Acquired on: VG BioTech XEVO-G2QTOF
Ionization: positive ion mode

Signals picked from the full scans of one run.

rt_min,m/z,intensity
1.68,186.956,1.6e2
1.69,128.950,4.0e2
1.69,175.024,1.6e2
1.69,102.053,1.5e2
1.69,144.066,1.2e2
1.69,381.072,1.2e2
1.69,277.030,2.4e2
1.69,149.932,1.3e2
1.70,136.075,3.6e2
1.70,201.953,2.4e2
1.70,291.961,1.9e2
1.70,202.951,3.8e2
1.70,335.941,2.5e2
1.70,102.056,1.6e2
1.70,158.003,2.5e2
1.70,263.954,1.9e2
1.70,158.113,1.4e2
1.73,157.016,3.7e2
1.73,115.037,1.4e2
1.73,393.992,1.3e2
1.74,228.027,2.6e2
1.74,230.985,2.3e2
1.74,186.115,1.8e2
1.74,309.094,1.4e2
1.74,319.979,2.7e2
1.74,332.132,1.7e2
1.75,123.044,2.6e2
1.75,186.108,1.6e2
1.75,188.996,1.5e2
1.76,289.972,3.4e2
1.76,277.067,3.3e2
1.77,147.044,3.6e2
1.77,189.956,2.7e2
1.77,119.049,2.3e2
1.77,261.023,1.6e2
1.77,221.093,3.5e2
1.77,319.986,3.0e2
1.77,213.980,2.9e2
1.77,147.042,2.9e2
1.77,113.965,2.5e2
1.77,287.980,2.2e2
1.77,245.984,2.1e2
1.77,407.994,1.8e2
1.77,408.006,1.6e2
1.77,147.931,1.6e2
1.77,170.065,1.4e2
1.77,279.031,1.3e2
1.77,189.036,1.2e2
1.78,230.982,3.6e2
1.78,123.040,2.5e2
1.78,217.949,2.5e2
1.78,298.569,2.2e2
1.78,73.029,1.4e2
1.78,182.988,1.4e2
1.81,138.090,4.1e2
1.81,171.991,1.2e2
1.82,613.163,3.0e2
1.82,158.001,2.7e2
1.82,113.962,2.7e2
1.82,308.101,2.3e2
1.82,291.955,2.1e2
1.82,157.013,3.5e2
1.82,103.038,1.8e2
1.82,230.990,1.7e2
1.82,275.566,1.6e2
1.83,202.955,2.8e2
1.84,110.023,1.5e2
1.87,136.061,4.1e2
1.88,176.038,3.4e2
1.88,269.103,2.4e2
1.88,198.153,1.6e2
1.89,202.950,3.9e2
1.89,147.075,1.2e2
1.89,153.128,1.4e2
1.91,130.051,3.0e2
1.91,269.152,2.1e2
1.91,319.112,1.6e2
1.91,241.151,1.4e2
1.92,130.048,3.0e2
1.92,310.057,1.3e2
1.92,284.098,3.8e2
1.92,142.122,2.8e2
1.92,153.060,1.9e2
1.92,335.078,1.5e2
1.92,120.077,1.3e2
1.93,186.075,2.2e2
1.93,201.954,1.2e2
1.93,201.172,2.0e2
1.93,292.052,1.8e2
1.94,182.987,3.0e2
1.94,476.126,2.8e2
1.94,378.134,2.3e2
1.94,169.978,3.0e2
1.94,137.046,2.4e2
1.94,143.037,1.8e2
1.94,159.966,1.8e2
1.94,249.125,1.5e2
1.94,154.995,1.1e2
1.95,476.119,3.6e2
1.95,147.025,1.5e2
